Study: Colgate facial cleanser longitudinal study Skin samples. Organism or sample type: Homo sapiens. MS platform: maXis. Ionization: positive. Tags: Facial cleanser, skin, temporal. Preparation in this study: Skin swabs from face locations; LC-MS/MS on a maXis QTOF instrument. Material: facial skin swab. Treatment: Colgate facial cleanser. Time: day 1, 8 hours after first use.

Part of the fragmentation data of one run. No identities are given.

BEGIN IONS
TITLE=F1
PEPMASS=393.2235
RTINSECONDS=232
85.0403 8
121.0938 6
151.0795 8
157.1261 9
189.1308 8
229.1231 7
233.0792 6
245.1370 7
275.1290 8
275.2068 7
281.1048 6
293.1778 13
295.1911 6
331.0907 6
352.1346 6
355.2204 6
356.2027 6
358.2030 8
373.2239 7
375.2527 13
391.2017 15
393.2184 100
END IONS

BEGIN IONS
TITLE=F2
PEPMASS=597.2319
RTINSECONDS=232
123.0798 43
125.0631 32
161.0577 34
163.0399 74
175.1185 34
181.0907 33
184.0716 51
210.0883 45
227.0647 34
235.0832 35
257.0675 36
259.0767 35
381.2201 44
393.1408 33
395.2120 42
395.2624 43
402.1801 37
416.1442 33
537.3116 41
579.4005 47
595.2057 40
595.3486 100
END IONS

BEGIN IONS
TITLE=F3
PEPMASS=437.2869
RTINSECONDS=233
99.0441 5
163.0619 2
179.1074 3
195.1015 3
199.1353 3
205.0490 3
205.1182 2
212.0594 3
225.1083 4
226.0920 3
232.2148 2
233.0841 4
237.1125 2
251.1642 2
323.0980 2
368.1012 2
417.2582 3
419.2414 2
419.2790 7
435.2345 20
435.2714 22
437.2854 100
END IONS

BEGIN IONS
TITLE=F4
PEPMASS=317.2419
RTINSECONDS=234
97.0985 4
105.0345 5
149.0576 4
151.0369 3
161.0640 3
163.1045 3
197.0567 3
198.1867 100
199.1912 15
227.0258 2
251.2383 2
253.1306 3
253.2185 3
257.1724 3
261.1437 3
263.1794 3
281.1770 2
299.1891 3
301.1561 4
309.2097 4
END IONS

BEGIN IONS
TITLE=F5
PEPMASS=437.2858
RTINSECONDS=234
121.0666 4
138.0378 5
139.1130 4
151.0716 4
155.1012 5
166.0499 6
207.1390 7
232.1373 4
250.1548 5
266.1816 4
275.1465 6
276.1415 4
283.0717 4
283.1888 5
294.1729 4
389.1861 4
417.2451 6
419.2723 16
421.2929 4
435.2408 19
435.2757 28
437.2879 100
END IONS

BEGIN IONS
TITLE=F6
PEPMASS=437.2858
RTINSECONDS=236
101.0613 14
133.0665 11
137.0963 8
156.1177 10
163.1091 17
184.0822 8
194.0839 9
211.0913 9
214.0885 12
237.0520 10
251.1633 10
267.1554 9
280.1980 8
281.0368 11
296.1523 14
399.1971 10
399.2415 10
401.2700 12
419.2642 17
435.2361 23
435.2686 34
437.2850 100
END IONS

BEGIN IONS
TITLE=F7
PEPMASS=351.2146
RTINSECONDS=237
95.0482 4
109.1031 4
119.0898 5
153.1204 4
159.1086 6
161.1296 5
181.1198 4
205.1264 5
217.0814 4
230.1366 4
233.1160 6
233.1535 5
239.0731 4
245.0981 4
251.1337 8
261.1109 4
273.1963 4
291.1625 6
326.1308 4
333.1998 7
349.1954 32
351.2123 100
END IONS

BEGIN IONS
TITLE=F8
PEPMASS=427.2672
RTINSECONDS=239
99.0433 10
109.0985 4
125.0597 5
127.0746 9
147.1122 5
152.0828 5
183.1001 8
197.1133 4
203.0744 7
203.1382 5
205.1249 5
216.0975 6
223.1325 5
227.1240 4
242.1172 4
253.1674 5
335.1241 4
391.1522 4
391.2417 4
409.2135 4
425.2440 8
427.2657 100
END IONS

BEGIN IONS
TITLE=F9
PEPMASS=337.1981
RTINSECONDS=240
147.1195 2
155.1062 4
183.1062 2
193.0863 3
207.1461 4
209.1161 2
211.1729 3
219.0236 3
234.1174 3
235.1291 3
249.1515 3
275.1985 3
279.2459 3
293.0989 2
299.1245 3
301.1873 4
318.2213 4
320.1478 2
321.1677 3
335.1852 5
335.2245 7
337.1972 100
END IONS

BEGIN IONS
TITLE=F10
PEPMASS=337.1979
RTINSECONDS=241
100.0772 5
156.0697 6
157.0818 5
165.0864 6
174.0563 6
191.1417 5
195.1011 6
207.0907 7
219.1620 5
227.0839 5
249.0541 4
257.1962 6
257.2651 4
264.0495 6
271.0282 5
273.2215 7
278.0482 5
282.2168 5
317.2088 6
319.1606 5
335.1848 15
337.1973 100
END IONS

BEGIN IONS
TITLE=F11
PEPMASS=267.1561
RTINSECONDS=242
148.1217 6
163.1082 13
177.0866 10
181.0534 7
181.1587 12
191.1041 13
205.1972 10
209.1152 9
213.0960 11
231.1307 11
233.1956 12
236.1027 10
249.1451 8
251.2085 12
265.1378 11
267.1523 100
END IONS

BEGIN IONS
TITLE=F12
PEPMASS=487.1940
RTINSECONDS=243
133.0623 3
161.0987 3
163.0346 3
169.0869 5
177.0521 5
177.0926 4
177.1272 3
178.0668 6
179.0721 4
191.0670 7
199.0844 3
219.1068 4
228.1372 3
251.1297 3
251.1597 4
261.1070 16
305.1889 3
325.1418 100
326.1460 16
350.2085 3
485.2272 8
487.1886 4
END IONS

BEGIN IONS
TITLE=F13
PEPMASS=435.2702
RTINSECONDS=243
145.0968 3
177.0918 3
187.1137 5
209.0812 3
213.1097 3
214.1268 4
217.1500 3
231.1320 3
261.1081 2
281.2154 3
291.1921 4
319.0987 3
319.1479 3
335.1826 8
352.2108 2
399.2382 3
401.2220 7
417.2193 5
417.2571 8
433.2281 5
433.2505 6
435.2695 100
END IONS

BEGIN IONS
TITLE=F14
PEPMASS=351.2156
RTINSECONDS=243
119.0485 6
171.0621 6
175.1082 7
179.1062 7
181.1237 8
193.1219 8
195.0995 6
195.1419 8
209.1072 9
229.0937 7
251.1646 9
254.1004 8
257.1588 13
258.0438 11
262.1054 6
298.1822 5
315.2207 8
333.1654 11
333.2113 14
349.1516 6
349.1952 67
351.2109 100
END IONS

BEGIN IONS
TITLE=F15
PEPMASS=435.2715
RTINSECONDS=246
105.0681 3
137.0544 3
161.0918 3
163.0781 3
167.0688 6
187.1539 3
209.0780 3
231.1248 3
238.0634 3
251.1222 4
277.1818 3
291.1972 4
293.1397 3
317.1727 3
319.1487 8
371.1541 3
381.2417 3
401.2074 6
417.2354 3
433.2155 3
433.2572 19
435.2687 100
END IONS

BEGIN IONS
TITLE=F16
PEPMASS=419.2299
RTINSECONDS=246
121.1059 28
123.0834 22
167.0717 61
171.1007 37
176.0534 26
180.0780 39
181.0448 26
191.0653 52
192.0740 37
199.0988 23
201.1111 68
213.1058 34
227.1245 85
231.1194 39
232.1763 23
232.2002 23
241.1397 34
323.0830 22
401.2173 100
417.1588 25
417.2257 38
417.2635 37
END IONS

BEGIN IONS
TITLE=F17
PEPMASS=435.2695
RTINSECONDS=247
121.0630 3
175.1510 4
183.1378 3
191.0690 3
201.1273 4
209.0824 3
213.1085 3
215.1244 3
227.1416 3
236.1149 3
317.1698 4
319.1497 12
338.2742 4
373.2238 3
376.2099 3
377.2174 5
379.2118 3
401.2151 5
417.1624 4
418.2556 3
433.2549 10
435.2683 100
END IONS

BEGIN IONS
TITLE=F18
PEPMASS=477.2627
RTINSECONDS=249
93.0702 38
109.1011 38
128.0774 40
163.0738 43
165.1304 38
189.1230 62
213.1082 62
227.1250 40
245.1370 73
246.1404 55
253.1452 46
261.1119 100
289.1689 74
423.2612 43
439.2413 40
441.2843 43
457.2704 58
459.2535 63
460.2585 63
461.2689 56
475.2171 55
475.2545 42
END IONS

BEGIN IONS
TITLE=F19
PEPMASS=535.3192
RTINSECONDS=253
121.1018 8
177.1154 8
181.1244 10
187.1108 8
193.0911 11
195.1030 11
227.1625 8
261.0953 8
264.0843 9
307.1855 8
313.1858 10
319.1885 14
335.1439 8
355.1117 10
393.2179 14
401.2710 9
481.2716 12
500.3141 9
517.3004 12
518.3354 9
533.2966 33
535.3149 100
END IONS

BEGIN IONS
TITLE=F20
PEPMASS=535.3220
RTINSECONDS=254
111.0789 10
166.0592 8
167.0711 9
173.1212 10
187.1118 10
254.0885 9
265.1415 10
283.1854 7
311.1268 11
317.1715 10
327.1063 12
335.1707 11
477.2719 10
497.2714 10
505.2093 7
517.3227 9
518.2756 8
518.3079 8
519.3243 8
533.2689 20
533.3149 42
535.3231 100
END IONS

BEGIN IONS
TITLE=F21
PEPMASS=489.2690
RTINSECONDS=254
105.0657 47
130.0812 65
163.1140 47
165.0896 46
171.1019 100
178.0550 51
201.1098 47
209.1133 51
215.1016 44
215.1234 66
219.1167 53
227.1231 48
261.1055 48
266.1815 44
267.0992 57
299.1298 60
301.1575 54
333.1061 51
417.2675 49
452.2679 62
460.2430 56
473.2442 56
END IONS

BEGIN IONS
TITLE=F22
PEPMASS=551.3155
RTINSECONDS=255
104.1077 14
153.0886 10
162.0621 13
184.0746 29
249.1508 16
263.1111 14
267.1586 15
275.1952 10
289.1771 10
291.1496 12
291.2168 13
335.1812 26
337.1046 17
369.2266 11
394.2291 10
493.2050 13
535.3171 11
548.2892 10
549.1971 11
549.3090 71
549.3773 11
551.3170 100
END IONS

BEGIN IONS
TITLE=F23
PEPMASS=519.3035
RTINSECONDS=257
143.1045 60
145.1020 52
155.0302 52
167.0770 46
177.0777 56
181.0862 42
211.1279 45
227.0906 52
234.0789 45
253.1240 42
261.1016 62
263.0758 40
275.0702 41
305.1416 66
380.2071 46
481.3025 54
500.3271 44
501.2775 70
501.3213 44
516.2531 49
517.2485 88
517.2950 100
END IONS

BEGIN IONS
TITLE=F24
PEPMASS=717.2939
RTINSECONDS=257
95.0847 19
125.0598 34
137.0616 46
157.1037 20
163.0772 27
177.0526 100
191.1195 20
203.1008 31
207.1366 20
285.1059 19
287.1253 20
381.1575 33
385.1663 24
443.1957 20
447.1922 20
456.2225 24
469.2785 21
475.2132 51
493.2207 84
494.2289 33
697.2774 22
715.2532 25
END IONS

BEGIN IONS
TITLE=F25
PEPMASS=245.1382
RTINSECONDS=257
97.1015 14
101.0580 4
124.0927 5
125.0962 5
153.0931 6
153.1225 4
165.1169 8
171.0954 4
184.1613 3
189.1087 21
192.1242 2
227.1261 5
228.1320 8
245.1353 100
END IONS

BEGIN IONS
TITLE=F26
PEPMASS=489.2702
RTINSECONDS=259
99.0391 38
137.0572 18
163.0639 19
183.0995 26
184.0683 20
193.0797 19
227.1180 30
245.1314 100
261.1034 27
275.1237 28
297.2200 21
317.1575 20
335.1673 28
446.2932 19
452.2612 23
469.2477 21
471.2326 35
471.2677 29
471.3329 19
487.1892 22
487.2620 30
487.3133 23
END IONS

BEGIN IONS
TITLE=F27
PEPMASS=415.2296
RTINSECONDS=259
105.0728 73
135.0839 63
144.1071 57
153.0836 71
167.0683 71
183.1120 51
191.0733 88
195.0694 57
207.1379 51
209.1939 56
217.1606 80
225.1095 59
227.1246 73
228.1326 100
249.1097 51
257.1930 79
270.1851 53
271.1577 60
283.1548 55
379.2533 70
399.1885 74
413.2321 69
END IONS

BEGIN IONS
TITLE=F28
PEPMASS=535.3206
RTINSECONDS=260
232.1416 7
237.2363 6
251.1244 10
286.1181 6
298.2114 7
299.1557 6
309.1667 13
310.1735 6
319.1444 9
334.2672 6
335.1774 6
337.2018 8
355.1115 6
368.2108 6
393.2041 9
417.2235 7
429.2589 7
517.2994 9
518.3143 8
519.3157 7
533.3069 37
535.3240 100
END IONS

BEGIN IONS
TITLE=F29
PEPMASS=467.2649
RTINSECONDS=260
99.0460 15
109.1028 27
110.1067 17
123.0464 21
125.0565 16
153.0893 16
165.0859 21
191.1418 17
209.1487 17
233.1214 15
239.1218 15
263.1719 14
293.1757 19
298.1381 17
346.2372 15
349.1966 17
391.2373 15
449.2436 21
449.2671 21
465.2461 94
465.2787 63
467.2621 100
END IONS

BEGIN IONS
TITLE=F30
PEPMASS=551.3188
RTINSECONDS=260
95.0467 14
99.0489 16
156.0807 15
172.1367 13
179.1432 16
181.0516 23
192.0798 15
211.1033 14
223.0978 16
251.0928 14
268.1013 13
279.3284 13
285.2001 13
293.1407 16
335.1878 28
345.2130 18
349.1972 14
409.1460 13
535.2917 14
549.2985 76
549.3416 54
551.3132 100
END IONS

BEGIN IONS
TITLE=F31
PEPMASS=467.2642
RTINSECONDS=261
110.0739 14
121.0386 36
139.0536 28
157.1202 15
161.0927 22
161.1289 17
175.1534 18
178.0520 17
179.0989 16
183.0986 26
225.1096 16
242.9953 18
245.1149 14
245.1619 16
249.1467 14
307.1917 17
341.1232 14
346.1377 18
449.2665 17
450.2674 14
465.2447 99
467.2676 100
END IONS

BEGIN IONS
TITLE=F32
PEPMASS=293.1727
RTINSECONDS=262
109.0631 52
118.0716 50
121.0669 74
147.1185 72
162.1371 66
177.1252 50
185.0824 57
191.1401 72
195.1452 82
203.1461 59
207.0760 55
209.1861 64
211.1667 55
219.1357 51
235.1298 88
237.1660 60
247.1986 52
259.1432 56
275.2060 66
277.2194 96
291.2000 100
291.2457 65
END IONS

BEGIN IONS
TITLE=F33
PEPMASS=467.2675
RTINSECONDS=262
99.0425 22
107.0876 13
109.0710 12
127.0754 12
151.1149 25
181.0777 14
192.1115 12
195.1108 14
207.0898 12
242.0504 14
251.1221 26
256.2199 11
261.1134 11
265.1407 13
267.1686 12
351.1771 11
367.2295 11
416.2763 12
435.2794 20
465.2535 45
465.2819 41
467.2667 100
END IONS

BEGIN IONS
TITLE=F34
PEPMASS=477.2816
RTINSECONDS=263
167.1071 14
173.0982 20
183.1020 23
187.1073 14
189.1190 16
245.1234 22
263.0918 14
267.1010 15
279.1319 17
283.1513 14
284.1094 14
307.1786 14
443.3272 16
457.2705 19
459.2289 24
459.2613 13
459.3217 13
460.2608 14
461.2612 15
475.2309 28
475.2706 73
477.2819 100
END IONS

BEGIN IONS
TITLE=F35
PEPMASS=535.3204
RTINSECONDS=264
143.0736 8
143.1083 7
146.0663 9
163.0765 7
177.0524 7
179.1038 11
225.1439 7
233.0746 9
276.1936 8
280.1794 7
291.1500 13
309.1660 18
323.1316 8
327.2480 9
393.2268 8
507.1529 7
515.2794 9
517.3332 8
531.3037 8
532.3315 7
533.3080 70
535.3198 100
END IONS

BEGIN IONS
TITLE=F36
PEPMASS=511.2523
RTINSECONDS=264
107.0869 31
143.1064 20
185.1049 18
205.1265 23
209.1552 19
217.1264 20
227.1767 26
231.1886 22
267.1155 30
326.1200 19
336.1898 22
345.1319 19
405.2706 25
417.7270 25
473.2561 19
474.2488 22
483.1822 20
493.3268 23
508.8060 18
509.2182 20
509.2868 42
511.2447 100
END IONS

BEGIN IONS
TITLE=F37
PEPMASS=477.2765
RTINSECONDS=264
99.0995 11
109.0982 11
110.0701 14
125.0995 13
143.1056 17
147.1169 19
157.0822 13
189.0957 15
190.1037 11
193.1591 12
194.0899 11
227.1207 14
245.1382 22
249.1823 11
287.1595 14
307.1346 12
342.1694 12
441.2914 11
457.2457 36
474.2529 12
475.2632 79
477.2789 100
END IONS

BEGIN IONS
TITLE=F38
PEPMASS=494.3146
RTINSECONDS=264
125.0936 45
133.0627 44
141.0097 38
156.0748 81
159.1132 35
167.1026 38
175.0756 42
175.1468 45
177.1189 41
183.1004 68
185.1250 35
188.1201 40
211.0846 40
213.1289 36
234.1271 54
245.1406 41
310.2179 37
335.1408 42
441.2907 46
477.2778 36
491.2704 100
492.2681 64
END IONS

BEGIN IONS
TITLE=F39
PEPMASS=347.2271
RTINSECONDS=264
103.0789 85
109.0999 89
121.1016 64
123.0831 71
148.0624 59
161.1010 61
175.0759 86
182.0690 79
185.1533 75
199.0973 56
201.1480 65
244.0788 56
257.1595 66
289.1369 59
293.2097 70
301.0247 84
307.2594 71
317.2129 73
331.1245 66
331.1896 80
345.1589 71
345.2501 100
END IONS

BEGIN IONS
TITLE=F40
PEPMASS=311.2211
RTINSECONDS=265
85.0650 25
95.0780 26
110.1048 22
123.0787 25
139.1081 30
146.1015 19
149.0961 32
149.1293 23
155.1060 48
163.1151 37
165.1292 20
179.1038 49
184.1389 20
227.1754 25
241.1556 26
265.2531 19
275.1972 47
291.1915 20
293.2109 100
295.1846 32
295.2264 24
309.2030 57
END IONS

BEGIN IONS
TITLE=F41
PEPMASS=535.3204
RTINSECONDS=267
157.0787 6
165.1304 7
189.1250 7
205.1193 11
227.1371 8
235.0978 7
235.1358 8
238.9840 6
239.1713 7
251.1274 8
265.1370 11
306.1790 7
309.1692 19
353.2332 7
381.1922 8
391.2078 10
393.2295 7
452.1456 6
501.2638 7
532.3126 8
533.3046 70
535.3241 100
END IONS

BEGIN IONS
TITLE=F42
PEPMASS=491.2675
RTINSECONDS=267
91.0578 37
99.0427 37
151.0814 37
164.0795 37
175.1156 37
207.1078 66
210.9749 37
211.1349 37
245.1398 81
259.1958 48
277.0914 41
301.1868 37
328.1293 43
335.1854 100
336.1970 38
338.1859 40
399.2442 36
427.3223 38
445.2596 39
471.2441 38
489.2492 74
489.2925 99
END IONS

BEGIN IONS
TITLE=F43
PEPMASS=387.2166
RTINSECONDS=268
107.0853 11
118.0830 13
122.0312 20
157.0935 11
171.1013 18
181.0498 14
183.1000 12
185.0473 13
191.0876 11
197.1224 21
199.1327 16
217.1392 11
249.1847 15
252.1962 11
323.2195 10
343.2298 12
351.2334 12
353.1428 12
367.2384 17
369.2429 13
385.2650 14
387.2201 100
END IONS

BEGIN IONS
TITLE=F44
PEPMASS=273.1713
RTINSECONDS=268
109.0994 26
118.0587 29
151.0744 22
161.1282 22
163.1038 5
173.0940 13
181.0759 22
183.1672 27
190.1581 23
196.1446 17
197.1495 12
199.1496 29
209.1539 16
212.0725 13
215.0779 16
227.1242 36
241.1509 12
243.1505 20
256.1649 22
271.1310 15
271.1738 59
273.1674 100
END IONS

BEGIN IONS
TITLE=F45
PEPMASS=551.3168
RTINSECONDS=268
83.0513 23
99.0482 34
161.1288 20
185.0775 25
213.0967 20
227.1291 27
243.1609 23
261.1294 26
265.1456 33
271.1728 21
311.1589 100
312.1652 48
335.1834 55
435.2298 21
447.2361 21
503.2992 23
533.3377 34
548.3596 21
549.2190 24
549.3038 59
549.3376 85
551.3117 99
END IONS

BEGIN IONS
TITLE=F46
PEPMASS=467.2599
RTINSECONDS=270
96.0938 36
99.0801 26
139.1068 34
173.0952 26
185.0810 27
205.1185 32
221.1547 24
225.1148 23
232.1412 24
251.1225 24
253.1473 33
263.1508 26
265.1425 26
305.1513 30
311.1589 32
349.1987 23
361.1920 24
387.2259 28
407.2310 23
451.3141 30
465.2599 92
467.2605 100
END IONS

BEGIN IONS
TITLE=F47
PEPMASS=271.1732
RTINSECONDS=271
91.0528 44
109.0996 64
125.0968 27
127.0764 49
133.0955 40
147.0869 47
182.1557 30
187.1329 29
189.1605 58
190.1718 41
207.1755 71
208.1246 64
211.2117 48
229.2134 43
230.2153 27
243.2434 30
253.1505 100
253.1796 30
END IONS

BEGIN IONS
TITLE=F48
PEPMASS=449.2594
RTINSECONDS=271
139.0508 14
156.0750 12
173.1466 7
189.1091 14
207.0981 9
211.1320 7
227.1333 9
237.1459 8
241.1405 34
245.1355 37
249.1402 9
259.1556 33
260.1537 13
265.1060 10
376.2231 7
411.2351 22
429.2485 29
430.2527 19
431.2553 9
433.2648 8
447.2710 17
449.2608 100
END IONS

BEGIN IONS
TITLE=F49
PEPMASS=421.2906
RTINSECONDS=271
95.0508 7
99.0436 7
121.0995 11
127.0788 7
139.0548 7
142.1316 7
148.0801 6
153.0577 6
163.0677 7
167.0681 6
197.0617 6
211.0962 7
213.1222 7
263.1253 8
275.1234 10
277.1525 8
335.1629 7
375.1942 6
419.2079 11
419.2329 12
419.2767 15
421.2887 100
END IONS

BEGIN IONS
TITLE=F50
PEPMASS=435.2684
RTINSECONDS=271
154.1131 5
166.0841 4
167.0994 5
168.0758 8
175.1100 4
181.0498 5
184.0703 6
204.1496 5
211.1274 5
225.1375 5
226.1254 5
237.1584 6
259.1706 4
266.0587 4
266.1865 5
267.1579 4
275.1567 7
375.2193 7
377.2187 7
417.2576 6
433.2536 43
435.2701 100
END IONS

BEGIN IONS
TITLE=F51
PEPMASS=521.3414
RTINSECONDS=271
95.0823 7
99.0498 9
125.0957 8
139.0396 8
159.0796 7
163.1133 10
170.0844 9
181.0476 12
181.1591 8
188.0729 8
201.0961 9
234.1200 8
275.1805 7
281.1411 7
349.1544 12
377.2307 8
461.2788 8
487.3417 8
503.3306 9
505.2883 9
519.3204 46
521.3427 100
END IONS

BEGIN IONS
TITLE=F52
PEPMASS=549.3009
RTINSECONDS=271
167.0697 32
187.1503 20
270.1276 20
272.0181 24
272.1901 20
281.1476 40
283.1635 22
308.1397 20
311.1578 29
322.2054 21
335.1889 48
349.1583 37
409.2074 21
435.2143 22
493.3152 31
516.3005 23
546.2888 21
546.3459 24
547.2417 41
547.2935 32
547.3571 66
549.3011 100
END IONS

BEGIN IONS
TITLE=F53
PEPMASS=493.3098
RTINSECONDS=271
85.0702 36
123.0844 26
125.1030 28
143.1056 67
153.0900 27
168.0600 30
175.1124 40
201.1292 29
221.1315 25
224.0517 32
251.1699 47
252.1250 32
263.1424 27
287.1618 32
293.2112 27
351.1815 30
432.2835 27
461.2644 32
475.2935 47
491.2297 71
491.2792 78
493.3140 100
END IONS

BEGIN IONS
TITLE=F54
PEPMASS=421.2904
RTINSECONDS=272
125.0942 6
157.1031 5
163.0696 5
182.0536 4
189.1306 4
195.1341 6
210.0869 5
247.0934 5
251.1227 4
252.1541 4
267.1150 5
285.1913 6
287.2385 5
291.1307 4
341.2025 5
361.2251 5
403.1896 5
403.2798 14
404.2801 4
419.2020 12
419.2683 20
421.2923 100
END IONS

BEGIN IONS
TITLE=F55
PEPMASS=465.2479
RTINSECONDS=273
99.0407 7
123.0466 7
125.1010 6
142.0949 6
181.0848 12
181.1199 8
197.0697 7
211.1030 6
219.1487 6
225.1099 6
251.1602 6
263.1341 7
273.1805 6
284.1500 6
309.1716 7
341.2607 6
405.2452 7
427.2586 8
429.2444 11
463.2365 16
463.2725 23
465.2474 100
END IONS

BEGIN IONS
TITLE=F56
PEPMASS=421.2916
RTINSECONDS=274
97.0977 6
111.0443 5
123.0409 5
125.0616 5
160.0978 6
173.1373 5
187.1151 5
205.0894 5
209.1556 5
217.0414 5
234.1171 5
240.2334 5
247.0603 5
285.1911 6
290.2154 5
299.2023 7
321.1546 5
385.1327 6
387.2838 5
403.2829 6
419.2751 28
421.2921 100
END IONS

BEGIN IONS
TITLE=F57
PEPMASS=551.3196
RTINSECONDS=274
175.0725 14
185.1216 11
205.1964 12
247.0800 12
251.1159 15
267.1671 17
313.1288 13
317.2583 11
329.2272 15
333.2093 13
337.1131 12
342.2209 12
363.2144 14
387.2336 12
390.2021 13
417.2311 14
436.2772 14
493.2728 14
531.2862 19
549.3066 57
549.3716 43
551.3171 100
END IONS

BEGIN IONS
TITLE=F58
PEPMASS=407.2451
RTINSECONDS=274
118.0754 9
138.0505 11
139.0492 11
163.0447 8
165.1231 8
191.0682 9
205.1211 10
213.1620 10
224.1305 9
238.1059 11
251.1268 17
277.1386 11
307.1603 9
309.2351 10
311.2204 9
329.2574 9
333.2083 23
371.2549 18
405.2228 25
405.2449 17
405.2667 16
407.2481 100
END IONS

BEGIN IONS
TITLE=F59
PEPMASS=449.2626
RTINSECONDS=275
97.0622 7
149.0592 6
163.1180 5
175.1057 6
203.1235 6
213.1120 6
225.1081 6
241.1398 14
265.1409 8
291.1590 11
293.2083 7
304.1084 7
350.2048 5
351.1797 8
379.1743 6
392.2205 7
429.2441 13
431.2532 6
433.2632 6
447.2474 18
447.2921 11
449.2633 100
END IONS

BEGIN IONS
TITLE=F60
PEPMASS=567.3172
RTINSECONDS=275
109.0986 29
119.0852 25
173.0941 30
177.0532 22
189.0883 34
211.0910 23
249.1139 23
251.1230 60
252.1342 31
257.1318 21
325.1649 22
349.2054 31
351.1801 30
355.1887 22
404.2142 25
505.2706 25
547.3349 23
564.3669 28
565.2390 21
565.2885 31
565.3688 100
567.3101 93
END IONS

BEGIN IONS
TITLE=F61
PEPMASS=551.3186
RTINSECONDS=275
100.0483 12
115.9542 13
123.0741 12
125.0988 12
133.1023 16
143.1050 22
165.0888 17
211.1364 12
246.1624 15
263.2028 12
286.1806 13
291.1874 24
294.1772 13
335.1448 14
335.1783 52
441.2504 15
461.2713 13
548.3677 14
549.2009 12
549.3046 64
549.3754 50
551.3236 100
END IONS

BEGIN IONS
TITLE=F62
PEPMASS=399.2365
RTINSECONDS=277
93.0648 17
95.0844 20
105.0663 17
111.0787 21
113.0572 40
162.0530 23
172.9927 29
175.1153 31
193.1201 46
201.1344 24
201.1647 18
209.1150 32
211.1329 100
212.1252 20
221.1149 17
289.2175 19
291.1282 25
336.1978 20
353.2286 19
363.2120 23
397.2555 41
399.2307 97
END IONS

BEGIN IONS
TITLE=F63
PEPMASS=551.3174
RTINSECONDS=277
138.0970 23
142.1276 24
171.1113 33
192.1184 24
193.1213 25
196.1241 26
222.0872 22
241.1103 23
260.1720 23
267.1598 27
333.2051 23
335.1915 66
346.2248 22
357.2174 27
393.2229 47
407.2460 23
412.2126 37
435.2153 24
477.2698 23
549.3115 78
549.3738 25
551.3178 100
END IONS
